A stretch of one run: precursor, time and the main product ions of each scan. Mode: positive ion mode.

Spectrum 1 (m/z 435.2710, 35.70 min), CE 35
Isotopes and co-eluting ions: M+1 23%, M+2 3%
175.129 = 22, 211.225 = 61, 253.173 = 585, 263.219 = 28, 270.183 = 583, 271.295 = 29, 288.197 = 999, 305.283 = 99, 322.299 = 35, 376.374 = 22, 400.320 = 406, 401.427 = 40, 417.274 = 22, 418.399 = 180

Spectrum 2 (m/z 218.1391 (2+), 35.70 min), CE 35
85.981 = 74, 120.038 = 67, 166.056 = 612, 253.185 = 365, 254.232 = 25, 270.200 = 670, 271.298 = 46, 322.200 = 999, 323.314 = 83

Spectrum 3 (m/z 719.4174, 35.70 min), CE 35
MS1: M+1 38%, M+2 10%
229.026 = 22, 342.104 = 122, 360.149 = 999, 614.505 = 45, 661.073 = 26, 701.681 = 23

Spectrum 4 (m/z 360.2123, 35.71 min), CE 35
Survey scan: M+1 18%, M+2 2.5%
132.049 = 157, 133.082 = 42, 201.208 = 21, 210.989 = 48, 211.983 = 38, 229.011 = 265, 230.082 = 147, 324.142 = 35, 325.158 = 45, 342.103 = 999, 343.118 = 771

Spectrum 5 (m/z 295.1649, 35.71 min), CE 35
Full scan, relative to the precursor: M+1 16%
118.949 = 30, 132.000 = 23, 135.949 = 999, 249.092 = 208, 250.170 = 52, 277.060 = 95, 278.105 = 739

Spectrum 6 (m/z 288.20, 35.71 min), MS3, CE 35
139.910 = 22, 156.152 = 128, 157.040 = 90, 158.062 = 48, 175.126 = 538, 211.650 = 21, 225.189 = 29, 228.442 = 84, 229.209 = 131, 253.203 = 124, 254.265 = 24, 270.333 = 220, 271.303 = 999

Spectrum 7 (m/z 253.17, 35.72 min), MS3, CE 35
85.984 = 48, 95.728 = 36, 112.984 = 32, 113.910 = 49, 137.959 = 999, 138.858 = 37, 155.017 = 163, 182.169 = 43, 182.913 = 21, 192.157 = 33, 193.315 = 59, 194.184 = 104, 208.251 = 22, 209.107 = 118, 210.129 = 131, 211.226 = 66, 225.225 = 164, 236.130 = 413

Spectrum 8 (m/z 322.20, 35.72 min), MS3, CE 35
119.816 = 23, 140.088 = 21, 156.878 = 90, 158.064 = 70, 175.158 = 169, 189.972 = 91, 217.254 = 35, 262.104 = 65, 263.189 = 201, 287.382 = 60, 288.257 = 50, 304.546 = 268, 305.323 = 999

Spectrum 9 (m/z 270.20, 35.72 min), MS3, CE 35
182.136 = 41, 210.302 = 152, 211.134 = 415, 228.129 = 39, 253.197 = 999

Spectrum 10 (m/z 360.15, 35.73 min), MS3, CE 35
131.983 = 152, 211.003 = 23, 229.126 = 233, 324.117 = 75, 342.072 = 999

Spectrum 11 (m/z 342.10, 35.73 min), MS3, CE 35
131.525 = 265, 132.152 = 999, 211.301 = 187, 229.195 = 606, 295.478 = 125, 324.275 = 741

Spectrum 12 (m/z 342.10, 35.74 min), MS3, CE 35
132.031 = 999, 210.921 = 184, 295.510 = 27, 296.131 = 55, 324.133 = 512

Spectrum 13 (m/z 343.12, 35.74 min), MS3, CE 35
132.044 = 863, 133.033 = 733, 183.186 = 63, 184.204 = 27, 211.726 = 86, 228.973 = 28, 295.955 = 59, 296.854 = 39, 325.102 = 999

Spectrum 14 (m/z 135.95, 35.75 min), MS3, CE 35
90.969 = 96, 117.887 = 26, 118.950 = 999

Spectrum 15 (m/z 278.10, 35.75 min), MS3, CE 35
120.976 = 120, 130.043 = 22, 146.942 = 77, 166.214 = 26, 232.090 = 245, 236.112 = 25, 250.052 = 999, 260.131 = 119

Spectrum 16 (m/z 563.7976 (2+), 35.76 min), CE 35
263.182 = 103, 400.289 = 20, 434.075 = 35, 443.055 = 30, 468.365 = 21, 481.451 = 36, 490.385 = 29, 499.515 = 49, 546.137 = 54, 555.111 = 999, 641.471 = 37, 846.544 = 139, 847.561 = 48, 864.515 = 216, 865.636 = 64

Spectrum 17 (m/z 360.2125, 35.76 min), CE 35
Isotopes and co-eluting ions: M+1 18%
131.943 = 124, 211.070 = 54, 229.140 = 260, 324.148 = 62, 342.132 = 999

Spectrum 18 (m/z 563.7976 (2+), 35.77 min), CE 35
263.165 = 113, 434.020 = 38, 490.575 = 30, 499.524 = 39, 546.174 = 34, 555.099 = 999, 556.037 = 66, 641.533 = 40, 727.513 = 21, 846.566 = 122, 847.522 = 81, 864.512 = 156, 865.532 = 73, 866.562 = 22, 884.685 = 22

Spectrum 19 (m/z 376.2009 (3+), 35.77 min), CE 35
225.045 = 88, 263.226 = 79, 298.643 = 82, 321.285 = 111, 341.198 = 82, 353.258 = 261, 354.983 = 170, 358.665 = 55, 364.565 = 999, 369.811 = 34, 378.813 = 230, 400.294 = 102, 423.785 = 65, 434.263 = 128, 442.832 = 182, 494.453 = 76, 513.288 = 77, 546.425 = 34

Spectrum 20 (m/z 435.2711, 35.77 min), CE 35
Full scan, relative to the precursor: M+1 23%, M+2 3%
211.201 = 63, 236.099 = 25, 253.141 = 704, 263.090 = 30, 270.203 = 678, 271.235 = 35, 288.214 = 999, 305.258 = 90, 322.175 = 26, 400.250 = 445, 401.413 = 47, 418.424 = 160

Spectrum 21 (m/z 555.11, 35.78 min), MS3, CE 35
235.158 = 93, 263.082 = 999, 321.479 = 74, 353.222 = 196, 379.212 = 102, 382.298 = 191, 383.227 = 80, 400.359 = 223, 422.242 = 138, 424.094 = 99, 434.388 = 119, 468.165 = 238, 472.589 = 83, 481.624 = 596, 513.280 = 116, 531.886 = 255, 537.853 = 68, 546.162 = 745

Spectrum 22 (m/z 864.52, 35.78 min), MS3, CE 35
379.227 = 32, 596.675 = 38, 614.785 = 48, 670.107 = 21, 674.247 = 20, 691.739 = 25, 709.462 = 131, 727.645 = 21, 736.701 = 24, 751.383 = 30, 818.543 = 59, 819.661 = 24, 828.485 = 28, 829.703 = 37, 836.576 = 61, 846.581 = 999, 847.508 = 46

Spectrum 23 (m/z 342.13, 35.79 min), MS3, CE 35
132.033 = 999, 211.029 = 61, 295.952 = 31, 323.521 = 23, 324.181 = 623

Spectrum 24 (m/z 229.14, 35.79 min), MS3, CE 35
201.058 = 347, 211.074 = 999

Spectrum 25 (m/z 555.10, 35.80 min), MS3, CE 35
244.192 = 133, 263.182 = 999, 264.192 = 100, 353.170 = 104, 354.262 = 148, 382.249 = 194, 400.290 = 219, 424.027 = 121, 433.910 = 240, 434.800 = 137, 468.218 = 428, 472.424 = 274, 481.659 = 642, 482.549 = 108, 513.390 = 219, 532.144 = 472, 545.904 = 483, 546.561 = 458

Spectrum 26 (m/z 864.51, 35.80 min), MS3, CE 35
604.784 = 30, 621.717 = 22, 691.686 = 85, 709.513 = 151, 715.510 = 37, 727.393 = 36, 751.579 = 28, 811.601 = 26, 818.688 = 47, 829.778 = 24, 836.491 = 88, 846.535 = 999, 847.558 = 85

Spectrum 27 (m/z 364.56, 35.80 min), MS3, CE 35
165.909 = 53, 197.023 = 810, 224.987 = 999, 225.650 = 90, 263.212 = 540, 290.416 = 134, 321.205 = 620, 321.812 = 323, 323.834 = 344, 327.635 = 236, 332.898 = 339, 336.384 = 77, 343.487 = 465, 344.344 = 64, 349.274 = 913, 352.662 = 212, 353.404 = 301, 354.225 = 62

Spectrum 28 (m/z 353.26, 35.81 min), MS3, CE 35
197.047 = 202, 207.056 = 139, 209.055 = 30, 224.967 = 999, 241.969 = 205, 270.373 = 49, 319.182 = 23, 325.074 = 200, 335.429 = 377, 336.211 = 320

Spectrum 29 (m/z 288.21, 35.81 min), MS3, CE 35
139.803 = 24, 156.101 = 88, 157.098 = 80, 158.126 = 46, 175.115 = 410, 228.175 = 60, 229.142 = 104, 253.209 = 116, 270.220 = 213, 271.274 = 999

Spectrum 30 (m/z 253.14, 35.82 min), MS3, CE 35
85.975 = 53, 95.809 = 39, 137.920 = 999, 155.063 = 177, 167.293 = 24, 182.227 = 47, 183.166 = 49, 193.010 = 147, 194.114 = 222, 209.225 = 60, 210.040 = 88, 211.267 = 57, 225.216 = 204, 236.103 = 563

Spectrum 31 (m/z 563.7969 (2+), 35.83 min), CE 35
263.105 = 123, 434.078 = 29, 481.312 = 24, 490.544 = 32, 499.506 = 34, 546.080 = 27, 555.107 = 999, 641.464 = 58, 756.433 = 27, 846.533 = 153, 847.531 = 61, 864.523 = 201, 865.521 = 64

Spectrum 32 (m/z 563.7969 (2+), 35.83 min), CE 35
263.194 = 161, 400.319 = 30, 434.091 = 39, 481.681 = 27, 490.328 = 25, 490.974 = 32, 499.414 = 70, 554.940 = 999, 555.584 = 586, 641.491 = 74, 642.429 = 24, 709.451 = 25, 756.438 = 30, 846.487 = 202, 847.570 = 73, 864.524 = 293, 865.513 = 120, 866.494 = 31

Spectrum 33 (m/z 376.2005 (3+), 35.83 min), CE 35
225.031 = 61, 263.157 = 60, 290.173 = 33, 298.692 = 105, 321.300 = 99, 341.237 = 89, 353.177 = 251, 355.093 = 195, 358.676 = 45, 364.585 = 999, 378.762 = 193, 400.193 = 79, 423.864 = 85, 434.229 = 157, 442.965 = 221, 494.319 = 59, 513.307 = 68, 546.509 = 43

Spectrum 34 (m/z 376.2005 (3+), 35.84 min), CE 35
224.973 = 71, 263.106 = 70, 298.743 = 71, 321.368 = 75, 341.365 = 85, 353.169 = 225, 355.101 = 141, 355.852 = 32, 358.714 = 35, 364.646 = 999, 379.003 = 139, 400.337 = 72, 423.766 = 53, 434.390 = 140, 442.948 = 223, 494.471 = 66, 513.322 = 62, 546.558 = 39

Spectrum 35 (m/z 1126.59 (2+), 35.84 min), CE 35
614.192 = 28, 641.475 = 65, 691.543 = 76, 709.466 = 186, 727.544 = 128, 818.522 = 95, 836.518 = 95, 846.493 = 492, 864.546 = 611, 961.585 = 27, 1090.567 = 33, 1108.588 = 999, 1906.505 = 28, 1972.152 = 23, 1982.993 = 27, 1986.255 = 74, 1992.984 = 38, 1994.481 = 47

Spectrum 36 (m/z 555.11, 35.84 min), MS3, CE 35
244.146 = 113, 251.341 = 88, 263.195 = 999, 264.126 = 95, 353.171 = 275, 379.351 = 76, 382.348 = 292, 383.240 = 98, 400.312 = 214, 423.803 = 115, 433.879 = 120, 468.259 = 104, 472.390 = 110, 481.576 = 569, 513.272 = 240, 532.113 = 215, 546.076 = 539, 547.114 = 95

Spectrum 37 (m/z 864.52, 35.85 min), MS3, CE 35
449.082 = 21, 605.441 = 27, 621.436 = 21, 709.427 = 172, 727.467 = 25, 751.401 = 26, 828.544 = 47, 836.596 = 72, 846.527 = 999, 847.505 = 72

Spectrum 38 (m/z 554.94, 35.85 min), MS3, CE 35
263.127 = 999, 264.248 = 168, 321.409 = 82, 353.251 = 221, 382.363 = 344, 400.385 = 193, 410.187 = 110, 422.297 = 49, 423.896 = 190, 434.446 = 213, 468.292 = 185, 472.441 = 138, 481.484 = 474, 513.288 = 142, 514.231 = 49, 532.185 = 247, 546.222 = 851, 547.182 = 72

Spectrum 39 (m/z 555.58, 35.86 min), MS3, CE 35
251.190 = 47, 263.175 = 999, 264.314 = 82, 353.218 = 181, 354.138 = 49, 382.412 = 264, 400.246 = 83, 422.350 = 80, 423.882 = 161, 434.209 = 134, 468.276 = 337, 472.702 = 130, 481.477 = 822, 494.615 = 48, 513.443 = 126, 532.201 = 195, 546.036 = 679, 546.962 = 116

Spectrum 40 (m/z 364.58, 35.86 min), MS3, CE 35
197.046 = 999, 198.358 = 58, 224.995 = 905, 263.229 = 425, 290.311 = 64, 321.311 = 647, 332.599 = 285, 333.364 = 105, 336.470 = 92, 337.464 = 89, 343.303 = 357, 346.720 = 433, 349.333 = 545, 353.168 = 395, 354.810 = 151, 355.554 = 129, 358.689 = 95, 362.486 = 70

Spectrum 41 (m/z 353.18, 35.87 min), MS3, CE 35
101.066 = 47, 128.882 = 102, 197.094 = 281, 207.183 = 417, 224.954 = 999, 242.082 = 468, 253.125 = 27, 278.696 = 84, 307.784 = 21, 319.529 = 20, 325.302 = 122, 335.221 = 301, 336.212 = 389

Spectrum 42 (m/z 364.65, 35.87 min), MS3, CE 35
129.042 = 78, 197.096 = 781, 198.209 = 59, 225.049 = 999, 226.119 = 77, 263.169 = 220, 290.237 = 82, 312.994 = 27, 321.420 = 470, 323.672 = 123, 332.698 = 323, 333.440 = 47, 343.288 = 379, 346.908 = 86, 349.380 = 732, 353.029 = 331, 355.246 = 59, 358.654 = 32

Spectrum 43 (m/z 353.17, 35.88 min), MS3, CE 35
100.836 = 40, 129.098 = 51, 157.256 = 24, 197.129 = 260, 207.061 = 290, 208.982 = 53, 225.034 = 999, 242.211 = 459, 252.877 = 38, 325.230 = 239, 335.455 = 280, 336.177 = 299

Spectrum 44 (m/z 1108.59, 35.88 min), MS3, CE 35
641.330 = 71, 691.573 = 223, 709.529 = 131, 715.502 = 32, 733.237 = 31, 818.636 = 189, 828.517 = 40, 829.600 = 21, 846.535 = 999, 943.592 = 23, 1090.538 = 126

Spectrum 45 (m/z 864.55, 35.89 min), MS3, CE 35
485.898 = 21, 622.360 = 27, 691.529 = 60, 709.582 = 107, 727.489 = 59, 733.547 = 43, 736.102 = 43, 818.553 = 43, 828.576 = 33, 829.363 = 31, 836.664 = 117, 846.557 = 999, 847.456 = 55

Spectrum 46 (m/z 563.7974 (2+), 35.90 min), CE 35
263.134 = 95, 434.188 = 24, 468.194 = 22, 481.602 = 36, 499.520 = 41, 546.155 = 29, 555.043 = 999, 641.475 = 45, 846.520 = 149, 847.621 = 74, 864.508 = 238, 865.638 = 62, 884.574 = 20

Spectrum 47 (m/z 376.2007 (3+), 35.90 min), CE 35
225.042 = 69, 263.192 = 84, 290.181 = 38, 298.723 = 120, 321.301 = 100, 341.315 = 116, 353.243 = 275, 355.197 = 166, 358.666 = 47, 364.576 = 999, 369.920 = 40, 378.851 = 312, 400.263 = 86, 423.843 = 66, 434.219 = 130, 442.906 = 235, 494.417 = 68, 513.341 = 111

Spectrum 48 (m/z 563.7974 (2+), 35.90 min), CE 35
263.136 = 97, 434.030 = 38, 468.156 = 26, 481.553 = 38, 490.608 = 27, 499.570 = 41, 546.239 = 31, 555.098 = 999, 556.000 = 88, 641.444 = 45, 709.435 = 27, 846.563 = 138, 847.523 = 95, 864.520 = 228, 865.550 = 82, 884.444 = 23

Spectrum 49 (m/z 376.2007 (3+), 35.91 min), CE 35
225.020 = 63, 263.166 = 81, 298.648 = 72, 321.307 = 99, 341.217 = 68, 353.143 = 245, 354.364 = 38, 355.113 = 147, 358.856 = 58, 364.630 = 999, 369.808 = 36, 378.978 = 167, 400.295 = 84, 423.986 = 85, 434.481 = 144, 442.935 = 242, 494.423 = 60, 513.303 = 71

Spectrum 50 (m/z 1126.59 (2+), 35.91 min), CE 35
614.390 = 27, 641.547 = 37, 691.453 = 59, 709.486 = 202, 727.482 = 128, 818.528 = 75, 836.615 = 87, 846.530 = 466, 864.478 = 532, 961.578 = 23, 997.543 = 23, 1090.630 = 33, 1108.582 = 999, 1952.518 = 51, 1982.101 = 65, 1985.072 = 66, 1993.060 = 47, 1997.259 = 35

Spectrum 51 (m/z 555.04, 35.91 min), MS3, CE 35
235.167 = 78, 263.122 = 999, 264.215 = 108, 353.157 = 227, 354.231 = 108, 379.215 = 129, 382.228 = 96, 400.366 = 163, 422.238 = 144, 423.939 = 145, 434.236 = 174, 442.997 = 60, 468.257 = 147, 472.752 = 278, 481.378 = 606, 532.232 = 353, 537.303 = 76, 546.100 = 446

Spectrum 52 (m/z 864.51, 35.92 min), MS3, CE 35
513.225 = 31, 691.594 = 29, 708.797 = 24, 709.706 = 156, 715.595 = 23, 735.448 = 41, 736.598 = 51, 751.418 = 21, 828.944 = 30, 829.667 = 33, 836.563 = 84, 846.578 = 999, 847.570 = 43

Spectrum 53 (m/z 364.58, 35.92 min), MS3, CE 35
141.047 = 51, 197.059 = 999, 217.119 = 58, 225.060 = 835, 226.119 = 61, 263.245 = 278, 281.376 = 109, 321.238 = 382, 323.807 = 52, 327.664 = 108, 332.638 = 160, 337.631 = 85, 343.346 = 210, 346.894 = 76, 349.340 = 484, 352.565 = 77, 353.343 = 201, 358.762 = 85

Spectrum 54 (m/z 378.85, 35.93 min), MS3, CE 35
129.174 = 28, 183.986 = 36, 198.075 = 49, 209.138 = 43, 226.166 = 147, 226.932 = 99, 251.054 = 95, 263.158 = 385, 264.333 = 27, 303.674 = 65, 312.831 = 152, 321.336 = 275, 339.307 = 41, 355.823 = 110, 356.431 = 54, 364.382 = 22, 369.963 = 999, 370.702 = 82

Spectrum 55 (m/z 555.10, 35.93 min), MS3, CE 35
244.079 = 109, 263.126 = 846, 353.201 = 140, 364.208 = 129, 382.353 = 188, 383.420 = 99, 400.343 = 156, 422.207 = 102, 423.759 = 352, 433.907 = 212, 443.368 = 207, 468.310 = 172, 472.331 = 129, 473.110 = 150, 481.606 = 999, 531.995 = 271, 537.207 = 108, 546.122 = 772

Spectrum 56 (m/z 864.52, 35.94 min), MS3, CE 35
622.643 = 40, 691.361 = 38, 709.428 = 74, 733.256 = 24, 751.619 = 30, 818.542 = 41, 828.677 = 20, 836.684 = 71, 846.542 = 999, 847.427 = 56

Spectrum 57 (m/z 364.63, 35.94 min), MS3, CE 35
129.059 = 52, 141.065 = 48, 197.027 = 624, 225.050 = 914, 226.174 = 56, 257.198 = 60, 263.106 = 309, 269.283 = 51, 281.372 = 57, 290.199 = 213, 321.338 = 603, 332.670 = 291, 343.491 = 345, 346.254 = 69, 349.259 = 999, 352.954 = 260, 354.150 = 49, 355.406 = 44

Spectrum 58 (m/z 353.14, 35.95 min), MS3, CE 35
100.832 = 66, 128.975 = 25, 197.105 = 365, 207.148 = 255, 208.272 = 45, 223.778 = 37, 225.044 = 999, 242.162 = 385, 252.999 = 34, 307.826 = 28, 325.231 = 222, 335.199 = 264, 336.295 = 426

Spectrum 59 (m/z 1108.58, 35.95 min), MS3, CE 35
364.351 = 27, 400.300 = 32, 622.486 = 23, 641.529 = 24, 691.514 = 198, 709.522 = 139, 715.430 = 24, 818.582 = 195, 828.589 = 55, 846.503 = 999, 943.596 = 54, 1090.627 = 106

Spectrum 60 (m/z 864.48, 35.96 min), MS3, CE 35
605.523 = 22, 614.581 = 21, 621.504 = 23, 622.851 = 34, 691.468 = 36, 709.645 = 95, 727.519 = 39, 735.648 = 30, 751.341 = 38, 818.619 = 44, 829.597 = 27, 836.612 = 53, 846.500 = 999, 847.480 = 130

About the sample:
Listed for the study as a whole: food metagenome, blank sample
Instrument: LTQ-FT (Thermo Fisher Scientific)
Sample: food: Cheeses (processed); organism: food metagenome
Dataset: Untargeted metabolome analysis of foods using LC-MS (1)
